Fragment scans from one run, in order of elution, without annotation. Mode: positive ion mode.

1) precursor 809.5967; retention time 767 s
m/z | 184.0731 | 327.1397 | 253.0680 | 809.5935 | 185.0725 | 299.1472 | 309.1321 | 209.0832 | 625.5464 | 627.5358 | 181.0580 | 749.4996 | 348.9385 | 181.0428 | 806.5605 | 805.5455 | 87.0391 | 130.0530 | 124.0701 | 130.1618 | 112.0116 | 308.2646 | 752.5197 | 201.0560 | 751.5238 | 199.0962 | 116.0768 | 146.9802
RA | 100 | 38 | 32 | 28 | 26 | 24 | 24 | 23 | 22 | 22 | 19 | 19 | 17 | 17 | 17 | 17 | 16 | 15 | 15 | 15 | 15 | 15 | 15 | 14 | 14 | 14 | 14 | 14

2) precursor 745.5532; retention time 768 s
m/z | 745.5549 | 241.0701 | 184.0718 | 601.5095 | 605.5417 | 634.4265 | 603.5262 | 606.5397 | 351.1797 | 123.1132 | 109.0991 | 184.0949 | 505.3214 | 161.1375 | 259.0881 | 633.4335 | 177.1332 | 260.1577 | 487.3324 | 562.5222 | 560.5125 | 146.9786 | 410.1907 | 489.3600 | 493.7338 | 503.3009 | 604.5530 | 720.2801
RA | 100 | 77 | 42 | 42 | 32 | 23 | 18 | 17 | 17 | 15 | 15 | 14 | 14 | 14 | 13 | 13 | 13 | 13 | 13 | 13 | 13 | 12 | 12 | 12 | 12 | 12 | 12 | 12

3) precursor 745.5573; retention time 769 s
m/z | 745.5532 | 184.0715 | 606.5480 | 633.4263 | 605.5412 | 259.0815 | 603.5259 | 718.5048 | 241.0736 | 435.4196 | 169.0475 | 603.5643 | 331.9834 | 556.1943 | 242.0701 | 265.2508 | 224.0620 | 90.0620 | 743.5757 | 623.5346 | 197.0802 | 315.1821 | 405.2378 | 353.1958 | 155.0070 | 223.0634 | 624.9153 | 743.6957
RA | 100 | 59 | 31 | 25 | 25 | 18 | 18 | 16 | 15 | 14 | 14 | 14 | 13 | 13 | 12 | 12 | 12 | 12 | 12 | 12 | 11 | 11 | 10 | 10 | 9 | 9 | 9 | 9

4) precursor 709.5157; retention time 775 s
m/z | 607.3889 | 663.4474 | 551.3297 | 495.2621 | 608.3945 | 552.3365 | 553.3370 | 664.4570 | 705.5204 | 706.5316 | 665.4562 | 496.2685 | 439.1976 | 609.4034 | 326.8073 | 436.5291 | 226.9463 | 175.9107 | 184.0739 | 286.1517 | 462.2955 | 597.3604 | 497.2773 | 246.9694 | 254.0547 | 304.1541 | 164.0173 | 318.8427
RA | 100 | 69 | 68 | 49 | 30 | 29 | 27 | 26 | 19 | 18 | 14 | 10 | 10 | 8 | 8 | 8 | 7 | 7 | 7 | 7 | 7 | 7 | 7 | 7 | 7 | 7 | 7 | 7

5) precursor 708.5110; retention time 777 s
m/z | 551.3251 | 607.3875 | 663.4548 | 495.2655 | 552.3289 | 608.3940 | 704.5118 | 705.5206 | 664.4553 | 496.2695 | 609.3950 | 665.4593 | 592.3863 | 439.2096 | 706.5279 | 462.2954 | 554.3495 | 184.0754 | 607.3193 | 322.1804 | 552.2865 | 663.5601 | 434.3010 | 163.0003 | 168.1363 | 607.4872 | 112.0813 | 195.1169
RA | 100 | 83 | 74 | 50 | 48 | 41 | 24 | 24 | 24 | 13 | 12 | 10 | 9 | 8 | 8 | 7 | 6 | 5 | 5 | 5 | 5 | 5 | 5 | 4 | 4 | 4 | 4 | 4

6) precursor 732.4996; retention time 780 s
m/z | 687.4417 | 688.4442 | 184.0740 | 686.4412 | 607.4152 | 195.0503 | 551.3309 | 133.0864 | 689.4370 | 553.2457 | 689.5772 | 82.9435 | 221.1411 | 688.7892 | 719.4761 | 728.4563 | 495.2744 | 195.0031 | 729.6210 | 395.0947 | 191.1224 | 690.4570 | 661.5681 | 174.1565 | 559.2184 | 588.5308 | 590.5627 | 691.0657
RA | 100 | 63 | 50 | 40 | 21 | 18 | 17 | 17 | 16 | 14 | 14 | 13 | 13 | 12 | 12 | 12 | 11 | 11 | 11 | 11 | 11 | 10 | 10 | 10 | 9 | 9 | 9 | 9

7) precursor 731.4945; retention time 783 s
m/z | 687.4447 | 686.4387 | 184.0708 | 688.4462 | 685.4359 | 607.3865 | 663.4566 | 728.6694 | 119.9970 | 682.9437 | 152.0027 | 549.3677 | 686.3454 | 252.2676 | 307.2717 | 311.2780 | 659.5424 | 123.1136 | 687.5266 | 729.6594 | 528.5192 | 595.1179 | 551.3356 | 659.5067 | 308.2796 | 148.9571 | 184.1116 | 686.5515
RA | 100 | 89 | 47 | 37 | 13 | 12 | 11 | 10 | 9 | 9 | 8 | 8 | 7 | 7 | 7 | 7 | 7 | 7 | 7 | 7 | 7 | 7 | 6 | 6 | 6 | 6 | 6 | 6

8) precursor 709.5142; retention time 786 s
m/z | 663.4548 | 607.3901 | 664.4545 | 551.3309 | 608.3974 | 552.3310 | 495.2650 | 439.2044 | 643.5244 | 424.9610 | 665.4535 | 302.0118 | 496.2660 | 184.0735 | 397.8459 | 386.8919 | 662.6805 | 274.1149 | 90.9777 | 166.0833 | 607.6212 | 359.2521 | 384.3507 | 552.4208 | 653.5400 | 168.0257 | 497.2707 | 407.1900
RA | 100 | 88 | 81 | 75 | 59 | 52 | 37 | 20 | 18 | 15 | 14 | 14 | 13 | 12 | 12 | 12 | 12 | 12 | 12 | 12 | 12 | 11 | 11 | 11 | 11 | 11 | 11 | 10

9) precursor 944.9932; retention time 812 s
m/z | 944.9942 | 907.3486 | 168.0589 | 333.9387 | 822.0500 | 685.9429 | 937.0597 | 204.0040 | 596.7955 | 604.1948 | 340.2563 | 125.0264 | 280.9427 | 717.1898 | 833.2874 | 817.5821 | 395.8888 | 461.2607 | 922.0236 | 186.1289 | 350.2397 | 816.6559 | 782.5439 | 833.7867 | 337.2708 | 815.5883 | 472.3628 | 475.7733
RA | 100 | 70 | 53 | 49 | 48 | 45 | 45 | 40 | 40 | 40 | 38 | 37 | 36 | 35 | 35 | 33 | 32 | 32 | 31 | 31 | 31 | 31 | 29 | 29 | 28 | 28 | 27 | 27

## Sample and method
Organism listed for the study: Homo sapiens
Mass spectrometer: maXis
Study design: Cultured microbial communities from cystic fibrosis sputum were grown in tubes and sectioned along an oxygen gradient. Tubes were treated with antibiotics (tobramycin) or left untreated, and sections were profiled by LC-MS.
Preparation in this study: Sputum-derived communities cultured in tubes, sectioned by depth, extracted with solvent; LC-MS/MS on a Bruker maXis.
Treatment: untreated
Material: sputum culture section
Dataset: 3D WinCF Tubes
MassIVE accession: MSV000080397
